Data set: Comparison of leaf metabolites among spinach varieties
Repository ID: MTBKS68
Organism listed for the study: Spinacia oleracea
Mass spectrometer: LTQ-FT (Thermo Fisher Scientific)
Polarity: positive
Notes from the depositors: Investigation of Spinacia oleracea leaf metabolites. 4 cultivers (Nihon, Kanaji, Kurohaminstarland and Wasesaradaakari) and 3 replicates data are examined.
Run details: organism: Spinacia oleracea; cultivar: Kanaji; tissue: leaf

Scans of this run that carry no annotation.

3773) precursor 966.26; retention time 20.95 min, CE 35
542.82 (999), 810.02 (774), 767.91 (767), 620.97 (507), 717.29 (473), 913.24 (451), 531.21 (450), 948.41 (364), 329.74 (330), 586.21 (301), 473.32 (235), 339.08 (145), 395.61 (145)

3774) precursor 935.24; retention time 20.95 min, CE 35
902.73 (999), 910.28 (568), 830.27 (405), 895.24 (377), 910.93 (334), 449.69 (287), 901.95 (283), 874.39 (275), 919.13 (268), 915.80 (221), 264.15 (158), 759.36 (128), 687.14 (124), 887.16 (122), 765.50 (114), 461.10 (111), 818.56 (97), 793.96 (90)

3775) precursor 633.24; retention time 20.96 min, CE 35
615.29 (999), 614.64 (602), 443.65 (367), 589.20 (319), 439.30 (300), 610.73 (289), 191.07 (271), 423.24 (224), 575.71 (203), 406.44 (197), 539.56 (187), 572.83 (185), 209.43 (182), 424.64 (182), 436.02 (173), 550.45 (165), 528.78 (157), 516.38 (155)

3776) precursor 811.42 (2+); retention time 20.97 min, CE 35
736.83 (999), 680.34 (492), 788.26 (168), 1165.47 (141), 666.18 (117), 793.57 (101), 722.66 (78), 1164.50 (75), 789.08 (64), 1222.74 (56), 1066.46 (54), 728.07 (49), 723.46 (48), 1221.66 (47), 1065.42 (36), 1166.46 (36), 737.86 (29), 666.92 (28)

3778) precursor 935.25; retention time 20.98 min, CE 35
915.14 (999), 670.71 (552), 680.31 (294), 586.28 (213), 770.55 (192), 465.17 (186), 375.27 (176), 345.14 (176), 667.06 (167), 820.33 (165), 479.10 (153), 773.11 (151), 751.94 (146), 426.31 (137), 672.98 (126), 771.38 (60)

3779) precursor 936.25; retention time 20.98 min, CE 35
628.07 (999), 621.11 (837), 886.01 (670), 914.14 (504), 437.01 (493), 465.30 (416), 853.80 (363), 544.36 (355), 905.55 (280), 565.07 (269), 676.61 (253), 904.14 (227), 640.78 (188), 827.28 (183), 308.89 (182), 526.28 (160), 805.48 (147), 505.27 (90)

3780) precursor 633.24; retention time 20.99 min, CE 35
615.14 (999), 597.00 (553), 597.66 (441), 191.19 (207), 389.00 (195), 406.42 (149), 439.10 (129), 424.31 (125), 209.19 (123), 619.48 (118), 407.16 (115), 601.19 (113), 457.12 (102), 576.69 (96), 589.30 (89), 420.98 (81), 561.33 (66), 543.67 (64)

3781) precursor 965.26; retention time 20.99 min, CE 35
924.10 (999), 872.01 (471), 798.61 (436), 726.52 (216), 531.06 (215), 875.42 (208), 532.11 (88)

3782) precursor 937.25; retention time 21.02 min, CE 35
907.58 (999), 370.52 (989), 487.07 (885), 730.24 (760), 616.19 (683), 743.56 (592), 354.28 (363), 614.37 (260)

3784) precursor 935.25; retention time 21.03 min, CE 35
902.53 (999), 309.31 (901), 708.37 (676), 609.17 (639), 644.39 (585), 332.54 (532), 652.35 (517), 582.45 (508), 890.89 (477), 510.33 (472), 839.83 (444), 739.31 (378), 333.18 (357), 917.54 (340), 891.72 (272), 511.48 (261), 375.19 (201), 841.95 (176)

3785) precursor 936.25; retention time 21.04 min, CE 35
819.25 (999), 773.75 (718), 301.07 (216), 774.43 (168), 760.25 (152), 332.22 (139), 376.21 (129), 884.47 (124), 627.66 (121), 874.21 (113), 375.23 (104), 892.14 (41)

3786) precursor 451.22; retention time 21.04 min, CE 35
432.97 (999), 289.02 (537), 370.12 (501), 435.25 (431), 273.34 (295), 436.01 (292), 279.15 (251), 341.97 (201), 364.68 (186), 270.49 (183), 221.21 (180), 442.24 (165), 415.32 (163), 209.13 (162), 253.35 (156), 348.27 (153), 259.26 (148), 334.77 (147)

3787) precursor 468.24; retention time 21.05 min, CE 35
289.13 (999), 450.41 (467), 253.21 (148), 288.51 (129), 449.57 (72), 271.02 (34), 234.91 (30), 337.82 (28), 339.20 (26), 436.35 (16), 403.02 (14), 373.70 (14), 424.34 (12), 448.77 (10)

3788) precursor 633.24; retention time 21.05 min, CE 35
615.12 (999), 619.11 (283), 615.78 (267), 191.24 (262), 575.80 (206), 209.20 (179), 610.70 (168), 599.34 (149), 589.00 (143), 621.25 (133), 467.22 (122), 471.01 (108), 558.35 (105), 231.05 (100), 512.06 (92), 544.02 (91), 577.89 (88), 457.44 (80)

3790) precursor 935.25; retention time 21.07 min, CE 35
687.02 (999), 775.27 (970), 739.49 (902), 662.44 (871), 388.20 (845), 803.50 (648), 374.95 (513), 390.53 (475), 464.42 (440), 917.36 (399), 902.36 (349), 837.65 (263), 863.41 (253), 671.36 (187), 860.12 (162), 309.21 (136), 290.95 (85)

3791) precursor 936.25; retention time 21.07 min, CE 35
606.42 (999), 759.98 (903), 904.60 (847), 835.97 (722), 804.40 (580), 472.14 (548), 886.89 (530), 395.98 (303), 702.05 (139)

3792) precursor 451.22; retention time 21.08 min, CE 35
433.31 (999), 288.60 (715), 432.57 (661), 289.34 (531), 291.69 (523), 441.93 (442), 369.89 (413), 368.97 (400), 223.19 (400), 348.16 (386), 423.14 (354), 434.97 (307), 301.14 (231), 366.85 (228), 385.20 (224), 397.59 (220), 361.98 (215), 370.74 (215)

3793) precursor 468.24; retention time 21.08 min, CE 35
289.07 (999), 450.67 (266), 449.87 (122), 253.10 (118), 449.06 (33), 271.15 (31), 235.26 (29), 452.52 (23), 338.12 (23), 339.03 (17), 438.25 (15), 214.27 (12), 377.73 (10)

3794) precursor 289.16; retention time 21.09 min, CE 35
253.02 (999), 271.02 (308), 235.09 (78)

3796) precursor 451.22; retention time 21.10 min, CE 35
354.23 (999), 433.24 (709), 370.07 (480), 436.17 (371), 363.48 (357), 440.68 (332), 355.38 (329), 361.10 (283), 289.10 (271), 142.22 (262), 415.61 (217), 366.99 (207), 405.29 (203), 421.13 (199), 327.91 (173), 441.73 (172), 226.91 (163), 385.74 (158)

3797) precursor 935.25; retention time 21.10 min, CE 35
853.28 (999), 913.74 (885), 667.37 (266), 758.08 (181), 389.32 (100), 692.36 (100), 387.27 (93), 736.17 (46)

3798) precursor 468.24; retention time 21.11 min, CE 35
289.04 (999), 450.30 (256), 451.02 (110), 253.11 (73), 271.10 (21), 339.23 (19), 448.37 (16), 433.35 (15), 217.29 (14), 234.56 (12), 352.08 (12), 426.50 (11), 440.10 (10)

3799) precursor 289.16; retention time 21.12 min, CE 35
253.03 (999), 270.95 (329), 235.06 (77)

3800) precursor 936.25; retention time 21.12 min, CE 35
907.53 (999), 760.06 (696), 891.88 (591), 415.27 (399), 918.20 (365), 900.35 (355), 616.53 (264), 744.80 (264), 913.42 (220), 802.98 (219), 774.43 (179)

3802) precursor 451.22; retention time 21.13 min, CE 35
433.23 (999), 362.72 (571), 330.64 (456), 391.56 (382), 363.35 (351), 407.07 (327), 403.38 (248), 446.62 (244), 437.11 (242), 302.42 (227), 361.14 (221), 423.19 (213), 256.35 (209), 385.21 (189), 268.09 (185), 354.20 (175), 408.88 (174), 171.96 (167)

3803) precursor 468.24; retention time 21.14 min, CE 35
289.06 (999), 450.62 (210), 449.79 (153), 253.03 (116), 270.93 (60), 386.71 (47), 235.25 (40), 445.69 (38), 175.37 (36), 452.25 (33), 438.10 (24), 433.23 (22), 395.24 (19), 178.96 (18), 241.44 (15), 191.10 (14), 459.16 (14), 436.14 (13)

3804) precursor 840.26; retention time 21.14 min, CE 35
592.05 (999), 344.18 (171), 677.07 (113), 522.19 (90), 807.17 (79), 523.21 (60), 678.15 (58), 808.19 (56), 520.15 (42), 684.21 (36), 521.29 (32), 685.23 (31), 645.09 (26), 652.15 (24), 653.26 (18), 700.37 (18), 660.29 (17), 659.31 (12)

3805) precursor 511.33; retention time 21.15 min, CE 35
493.34 (999), 433.13 (660), 429.31 (580), 467.25 (528), 335.24 (520), 502.12 (438), 452.85 (379), 333.14 (337), 494.26 (321), 430.16 (304), 349.26 (290), 474.37 (275), 422.94 (252), 421.68 (245), 438.08 (210), 423.82 (207), 439.49 (189), 417.29 (187)

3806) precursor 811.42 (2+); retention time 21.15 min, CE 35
736.72 (999), 680.24 (594), 737.41 (325), 788.51 (279), 1165.52 (194), 723.12 (164), 666.23 (157), 680.91 (134), 1222.55 (127), 1164.58 (108), 793.62 (108), 728.04 (77), 1066.51 (75), 1166.52 (50), 1065.51 (41), 666.91 (41), 794.36 (37), 671.92 (31)

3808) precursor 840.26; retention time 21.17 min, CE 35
592.02 (999), 344.13 (169), 677.07 (150), 522.24 (141), 807.19 (100), 523.22 (78), 678.12 (73), 808.30 (63), 520.18 (53), 684.28 (42), 685.25 (38), 521.21 (36), 652.25 (28), 653.20 (27), 659.15 (26), 645.21 (24), 646.25 (24), 700.31 (21)

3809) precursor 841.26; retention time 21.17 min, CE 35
593.14 (999), 592.20 (534), 344.11 (149), 345.20 (108), 679.08 (82), 809.18 (78), 523.18 (54), 524.18 (49), 678.32 (45), 685.76 (39), 823.31 (31), 808.09 (25), 521.34 (25), 665.20 (24), 647.30 (23), 522.24 (22), 661.28 (20), 684.31 (19)

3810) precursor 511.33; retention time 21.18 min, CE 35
492.93 (999), 335.17 (732), 445.18 (392), 431.45 (365), 497.65 (324), 494.99 (322), 467.12 (322), 333.23 (273), 464.10 (248), 502.00 (247), 475.19 (197), 436.12 (193), 430.32 (187), 421.42 (183), 301.05 (182), 405.37 (170), 502.71 (165), 349.18 (164)

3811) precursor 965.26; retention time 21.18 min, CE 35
950.23 (999), 625.81 (464), 834.55 (309), 771.16 (266), 611.36 (252), 627.21 (172), 785.21 (169), 946.94 (129), 645.58 (120), 939.31 (102), 712.76 (76)

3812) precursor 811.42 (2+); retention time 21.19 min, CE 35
736.73 (999), 680.25 (479), 737.42 (375), 788.47 (224), 1165.50 (196), 722.76 (172), 680.98 (151), 666.17 (134), 1222.54 (102), 1164.52 (97), 793.50 (86), 1066.39 (61), 1166.54 (52), 723.47 (50), 666.94 (48), 995.40 (43), 1065.40 (38), 1221.61 (38)

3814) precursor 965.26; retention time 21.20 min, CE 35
915.36 (999), 389.15 (806), 789.35 (759), 940.16 (752), 940.84 (679), 947.12 (653), 930.32 (547), 628.40 (547), 314.25 (427), 467.45 (422), 906.26 (337), 929.00 (335), 921.00 (280), 880.82 (260)

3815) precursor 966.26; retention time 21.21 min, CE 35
904.54 (999), 768.04 (974), 466.28 (395), 641.23 (380), 330.16 (265), 472.09 (263), 801.30 (262), 915.46 (252), 588.28 (188), 576.33 (187), 790.11 (179), 570.53 (149), 892.49 (143), 368.17 (120), 753.35 (112), 453.38 (95), 377.18 (92), 411.20 (57)

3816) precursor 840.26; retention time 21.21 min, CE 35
592.07 (999), 344.11 (199), 808.12 (109), 523.24 (95), 522.25 (60), 678.16 (58), 685.13 (54), 521.17 (36), 676.95 (27), 653.38 (18), 807.06 (18), 520.24 (18), 660.21 (14), 646.21 (13), 701.17 (13), 824.44 (12), 644.85 (10), 652.26 (10)

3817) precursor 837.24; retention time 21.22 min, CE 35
671.12 (999), 709.15 (371), 605.08 (152), 502.11 (146), 339.11 (132), 770.83 (95), 657.42 (95), 664.21 (92), 347.36 (86), 348.26 (83), 505.14 (83), 537.08 (75), 323.00 (68), 608.61 (64), 695.22 (62), 325.20 (60), 314.94 (55), 819.32 (53)

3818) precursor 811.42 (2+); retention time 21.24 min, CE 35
736.77 (999), 680.24 (638), 737.50 (352), 1165.51 (185), 680.98 (170), 722.79 (168), 666.61 (163), 788.30 (144), 793.52 (123), 1066.55 (88), 1222.56 (86), 1164.58 (81), 728.01 (72), 723.45 (66), 665.90 (63), 1065.59 (56), 995.50 (47), 788.99 (43)

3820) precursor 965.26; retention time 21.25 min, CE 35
879.35 (999), 933.76 (658), 921.51 (576), 915.44 (481), 641.32 (343), 782.50 (225)

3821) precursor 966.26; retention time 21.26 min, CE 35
627.60 (999), 913.37 (951), 465.26 (925), 804.28 (836), 340.15 (685), 338.88 (598), 933.31 (575), 709.87 (450), 331.92 (397), 916.40 (375), 832.98 (369), 753.47 (367), 375.17 (360), 680.14 (349), 448.38 (344), 333.27 (315), 312.46 (314), 929.79 (308)

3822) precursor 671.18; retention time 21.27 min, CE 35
347.07 (999), 508.86 (56), 332.09 (45), 491.16 (16), 389.06 (12)

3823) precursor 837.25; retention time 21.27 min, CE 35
671.09 (999), 502.19 (228), 605.20 (200), 709.08 (197), 664.02 (160), 347.16 (116), 339.12 (111), 674.77 (78), 498.21 (75), 770.94 (60), 321.14 (42), 323.33 (39), 331.47 (39), 671.93 (33), 333.17 (27), 489.25 (26), 807.10 (23), 432.24 (22)

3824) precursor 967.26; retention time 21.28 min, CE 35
888.86 (999), 790.17 (217), 623.31 (183), 849.12 (132), 465.31 (119), 666.14 (69)

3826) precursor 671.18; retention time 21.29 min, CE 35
347.14 (999), 508.89 (66), 332.07 (48), 491.12 (21), 389.18 (18)

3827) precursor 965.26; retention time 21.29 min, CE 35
821.30 (999), 465.44 (761), 339.14 (630)

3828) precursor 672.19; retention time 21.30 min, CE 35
348.10 (999), 347.13 (818), 509.78 (95), 492.08 (51), 508.81 (28), 331.99 (27), 390.13 (23), 333.19 (22)

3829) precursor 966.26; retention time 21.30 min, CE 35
897.64 (999), 952.24 (733), 818.91 (498), 936.71 (430), 891.53 (381), 635.38 (332), 840.58 (213), 290.05 (196), 620.15 (140), 790.25 (134), 948.64 (115), 417.42 (110), 664.90 (104), 627.17 (96), 301.11 (66), 310.12 (46), 400.51 (44), 379.50 (44)

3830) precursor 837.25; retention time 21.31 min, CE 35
671.13 (999), 709.05 (256), 605.06 (225), 664.11 (146), 502.07 (135), 339.07 (91), 347.13 (81), 771.15 (66), 323.30 (47), 498.07 (46), 674.95 (37), 662.15 (29), 321.11 (26), 333.21 (25), 597.79 (23), 605.77 (21), 421.17 (21), 508.92 (20)

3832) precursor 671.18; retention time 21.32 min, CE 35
347.07 (999), 508.88 (65), 332.17 (43), 491.04 (18), 389.21 (12)

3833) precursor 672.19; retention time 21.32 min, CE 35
348.20 (999), 347.14 (839), 510.09 (113), 509.14 (61), 333.18 (46), 332.08 (42), 492.16 (31), 390.14 (26), 491.13 (18)

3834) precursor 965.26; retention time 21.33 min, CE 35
920.61 (999), 936.90 (821), 947.35 (656), 753.51 (506), 921.54 (283)

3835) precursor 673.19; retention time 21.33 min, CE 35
347.11 (999), 349.21 (831), 348.16 (714), 510.89 (162), 655.16 (84), 334.10 (58), 390.85 (53), 509.47 (48), 332.07 (42), 551.13 (39), 491.29 (38), 650.55 (27), 656.92 (20), 493.16 (17), 572.95 (14), 497.45 (13), 333.24 (13), 426.98 (13)

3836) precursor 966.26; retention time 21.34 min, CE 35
922.11 (999), 928.59 (960), 940.65 (724), 905.23 (617), 916.59 (615), 938.48 (368), 885.24 (352), 929.46 (338), 942.25 (299), 755.54 (165), 948.08 (165), 323.14 (157), 488.63 (150), 877.26 (123), 511.62 (88), 853.61 (84), 356.34 (83), 934.74 (73)

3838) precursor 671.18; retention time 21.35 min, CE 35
347.09 (999), 508.85 (64), 332.17 (45), 491.13 (20), 389.16 (16)

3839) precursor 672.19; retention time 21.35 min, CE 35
348.09 (999), 347.08 (680), 509.96 (59), 509.01 (46), 332.99 (33), 332.10 (32), 491.94 (27), 390.17 (11)

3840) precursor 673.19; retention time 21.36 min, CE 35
349.18 (999), 347.08 (809), 348.12 (624), 510.94 (104), 334.25 (62), 655.31 (46), 331.99 (46), 333.27 (40), 544.83 (37), 509.94 (32), 509.04 (27), 390.87 (23), 315.92 (16), 493.31 (15)

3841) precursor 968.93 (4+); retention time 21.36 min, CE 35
1243.27 (999), 953.87 (708), 936.43 (636), 1248.09 (623), 953.20 (575), 949.10 (564), 956.12 (539), 932.66 (471), 1248.79 (436), 908.33 (429), 1240.64 (420), 1255.03 (403), 1172.41 (386), 929.14 (351), 933.49 (350), 1260.06 (332), 941.24 (322), 1237.19 (321)

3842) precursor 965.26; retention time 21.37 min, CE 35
903.38 (999), 935.98 (778), 940.61 (541), 886.04 (417), 937.23 (360), 947.12 (336), 821.48 (205), 896.00 (169), 928.44 (129), 948.20 (108), 908.38 (105), 590.12 (101), 833.29 (95), 811.62 (93), 456.26 (89), 356.19 (83), 406.04 (67), 881.54 (47)

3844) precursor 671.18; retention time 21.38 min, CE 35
347.10 (999), 508.95 (65), 332.04 (38), 491.08 (17), 389.18 (11)

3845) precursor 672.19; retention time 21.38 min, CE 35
348.09 (999), 347.10 (745), 510.02 (59), 492.06 (56), 333.17 (51), 332.18 (50), 509.03 (30), 496.31 (18), 390.31 (11)

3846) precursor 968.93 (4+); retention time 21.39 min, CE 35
953.73 (999), 951.91 (844), 1243.31 (827), 1248.61 (777), 940.61 (740), 956.27 (618), 932.84 (583), 936.61 (478), 918.89 (448), 1231.15 (433), 1196.06 (386), 1254.86 (378), 1240.59 (361), 1237.59 (355), 1167.27 (348), 927.95 (346), 1253.75 (325), 923.39 (320)

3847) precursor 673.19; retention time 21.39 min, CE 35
349.18 (999), 347.09 (893), 348.12 (682), 510.83 (142), 493.19 (71), 655.15 (46), 332.03 (46), 497.09 (45), 334.04 (41), 391.21 (25), 509.78 (23), 495.44 (21), 389.22 (16), 332.98 (14), 492.19 (13), 457.40 (12), 508.50 (12), 645.06 (12)

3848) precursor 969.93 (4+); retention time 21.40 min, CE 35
1243.92 (999), 954.20 (939), 956.54 (774), 1249.06 (714), 951.79 (699), 1248.40 (587), 937.68 (514), 908.65 (478), 1238.04 (469), 1254.43 (410), 1232.28 (396), 909.71 (378), 941.69 (366), 1255.20 (360), 948.97 (349), 944.68 (320), 928.30 (319), 949.61 (301)

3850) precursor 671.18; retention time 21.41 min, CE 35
347.06 (999), 508.91 (71), 332.07 (46), 491.15 (18), 495.27 (16), 389.06 (15)

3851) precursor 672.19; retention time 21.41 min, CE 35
348.13 (999), 347.05 (662), 509.84 (110), 496.17 (85), 508.99 (36), 332.30 (31), 491.03 (24), 333.15 (20), 495.10 (16), 331.68 (16), 492.15 (16), 390.14 (15), 389.03 (12), 451.08 (11), 452.28 (11)

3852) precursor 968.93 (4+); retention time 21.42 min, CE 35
953.57 (999), 1248.16 (546), 955.92 (531), 951.76 (494), 1253.85 (453), 1248.79 (436), 1173.08 (337), 928.15 (332), 1242.87 (329), 937.22 (318), 950.93 (312), 1243.59 (301), 943.35 (300), 936.14 (298), 908.47 (290), 932.67 (257), 945.04 (250), 923.52 (250)

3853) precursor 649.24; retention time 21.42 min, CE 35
225.14 (999), 631.21 (608), 473.23 (601), 455.05 (314), 207.20 (309), 261.22 (246), 456.12 (211), 472.46 (211), 621.37 (207), 547.92 (169), 605.22 (156), 502.94 (145), 613.08 (141), 272.13 (139), 474.15 (133), 315.37 (106), 527.84 (95), 612.29 (94)

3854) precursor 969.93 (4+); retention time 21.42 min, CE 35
1244.04 (999), 953.54 (918), 1248.67 (739), 1243.22 (650), 956.34 (577), 1237.66 (575), 1249.34 (564), 932.86 (518), 940.85 (489), 954.29 (480), 944.93 (428), 1178.97 (428), 1238.38 (413), 1205.28 (408), 1166.69 (399), 1214.21 (392), 941.70 (380), 949.43 (371)

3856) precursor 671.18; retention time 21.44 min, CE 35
347.13 (999), 508.87 (68), 495.12 (54), 332.16 (39), 491.18 (16), 389.18 (13)

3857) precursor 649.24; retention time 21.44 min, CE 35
225.15 (999), 472.83 (580), 631.17 (426), 207.16 (415), 617.19 (216), 437.11 (213), 361.00 (182), 561.25 (177), 455.13 (174), 249.34 (161), 494.96 (127), 404.32 (112), 339.19 (109), 555.95 (106), 635.90 (101), 473.69 (100), 419.32 (96), 443.09 (91)

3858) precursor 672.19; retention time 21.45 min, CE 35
347.14 (999), 348.20 (939), 496.16 (614), 495.33 (247), 452.17 (104), 510.13 (90), 332.23 (79), 333.27 (45), 491.08 (38), 492.20 (32), 451.10 (32), 390.09 (29), 585.83 (29), 663.06 (27), 636.16 (27), 509.08 (23), 290.17 (23), 627.97 (23)

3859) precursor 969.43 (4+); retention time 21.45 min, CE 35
1248.36 (999), 953.81 (820), 1243.49 (773), 956.09 (758), 908.36 (757), 951.63 (638), 1242.72 (618), 936.74 (600), 932.97 (582), 1237.27 (566), 932.13 (505), 953.17 (504), 1189.03 (489), 1210.84 (466), 1214.11 (447), 1254.78 (409), 934.00 (408), 904.27 (364)

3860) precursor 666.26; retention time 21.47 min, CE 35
648.44 (999), 649.28 (920), 424.82 (825), 472.30 (803), 207.07 (801), 225.03 (739), 472.99 (711), 471.31 (649), 631.41 (640), 621.12 (554), 339.09 (437), 504.31 (427), 565.82 (416), 579.99 (389), 630.06 (376), 611.47 (349), 647.66 (316), 610.11 (285)
